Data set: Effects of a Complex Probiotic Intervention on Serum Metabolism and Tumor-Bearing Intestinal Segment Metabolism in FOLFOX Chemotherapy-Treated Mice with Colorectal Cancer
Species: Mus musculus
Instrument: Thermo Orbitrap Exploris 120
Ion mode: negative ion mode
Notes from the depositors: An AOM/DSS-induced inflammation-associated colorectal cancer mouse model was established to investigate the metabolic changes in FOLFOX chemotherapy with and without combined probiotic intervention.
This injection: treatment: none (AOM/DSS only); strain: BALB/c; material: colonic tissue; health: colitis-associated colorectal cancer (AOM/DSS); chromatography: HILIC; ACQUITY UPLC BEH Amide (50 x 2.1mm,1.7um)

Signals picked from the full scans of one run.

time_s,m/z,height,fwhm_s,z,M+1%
49,87.011,3.7e5,5,-,-
49,222.963,3.5e5,18,-,-
49,130.014,3.5e5,21,-,-
49,80.965,2.0e5,9,-,-
49,382.062,1.9e5,13,-,-
49,513.200,1.7e5,5,-,-
49,87.005,1.5e5,12,-,-
49,288.011,1.3e5,18,-,-
49,275.014,1.2e5,17,-,-
49,327.996,1.1e5,7,-,-
49,330.012,1.0e5,6,-,-
49,617.271,9.7e4,17,-,-
49,112.988,8.4e5,24,-,-
49,272.038,2.7e5,18,-,-
49,128.035,2.5e5,22,-,-
49,238.937,1.6e5,20,-,-
49,312.002,1.2e5,16,-,-
49,253.996,1.1e5,18,-,-
49,392.287,9.9e4,5,-,-
49,339.198,9.8e4,27,-,-
49,135.945,7.4e4,18,-,-
49,569.272,7.1e4,13,-,-
50,238.009,2.0e5,24,-,-
50,288.928,1.7e5,23,-,-
50,222.026,1.3e5,5,-,-
50,432.222,1.3e5,22,-,-
50,363.250,1.1e5,23,-,-
50,206.020,1.1e5,27,-,-
50,393.227,1.1e5,15,-,-
50,471.310,9.4e4,5,-,-
50,249.025,8.0e4,15,-,-
50,211.021,7.0e4,10,-,-
51,165.005,6.0e5,4,-,-
51,465.284,4.9e5,4,1,31
51,468.258,2.0e5,4,-,-
51,154.025,1.8e5,4,-,-
51,673.282,1.8e5,5,-,-
51,198.028,1.5e5,3,-,-
51,331.053,1.3e5,8,-,-
51,674.316,7.7e4,3,-,-
51,126.905,7.2e4,23,-,-
51,282.008,5.0e5,4,-,-
51,315.002,4.7e5,18,-,-
51,347.024,2.9e5,14,-,-
51,568.249,2.3e5,6,-,-
51,675.296,2.3e5,5,-,-
51,297.982,1.8e5,3,-,-
51,405.263,1.8e5,6,-,-
51,382.959,1.2e5,3,-,-
51,302.048,1.1e5,5,-,-
51,366.985,1.0e5,3,-,-
51,273.980,7.8e4,16,-,-
51,78.919,7.6e4,10,-,-
52,111.008,8.6e5,24,-,-
52,85.029,4.3e5,25,-,-
52,565.274,1.9e5,7,-,-
52,584.223,1.9e5,5,-,-
52,381.030,1.4e5,14,-,-
52,87.045,1.1e5,7,-,-
52,143.071,9.7e4,7,-,-
53,271.075,3.0e5,4,-,-
53,265.056,2.1e5,12,-,-
53,581.249,1.2e5,5,-,-
53,365.035,1.2e5,11,-,-
53,182.031,1.2e5,7,-,-
53,337.235,1.1e5,22,-,-
53,212.017,1.0e5,17,-,-
53,193.025,9.5e4,21,-,-
53,233.154,8.0e4,22,-,-
53,267.072,6.9e4,14,-,-
53,481.256,2.2e5,5,-,-
53,139.026,1.2e5,24,-,-
53,290.986,1.1e5,18,-,-
53,136.991,1.0e5,24,-,-
53,469.257,8.7e4,12,-,-
54,257.077,6.6e5,4,-,-
54,320.072,3.5e5,3,-,-
54,201.996,2.6e5,19,-,-
54,117.055,1.8e5,6,-,-
54,130.022,1.7e5,22,-,-
54,282.028,1.4e5,4,-,-
54,365.266,9.2e4,16,-,-
54,194.990,8.5e4,14,-,-
54,144.001,7.9e4,14,-,-
54,221.154,7.5e4,18,-,-
55,205.028,5.1e5,19,-,-
55,255.011,1.8e5,18,-,-
55,337.122,9.3e4,3,-,-
55,270.985,8.6e4,14,-,-
55,156.998,7.5e4,14,-,-
55,400.117,7.1e4,3,-,-
55,295.227,7.1e4,8,-,-
55,290.944,2.8e5,18,-,-
55,217.970,1.3e5,19,-,-
55,143.020,7.4e4,10,-,-
55,512.267,7.1e4,3,-,-
55,124.040,6.9e4,21,-,-
56,256.019,3.7e5,19,-,-
56,166.983,7.0e4,12,-,-
57,339.057,1.2e5,3,-,-
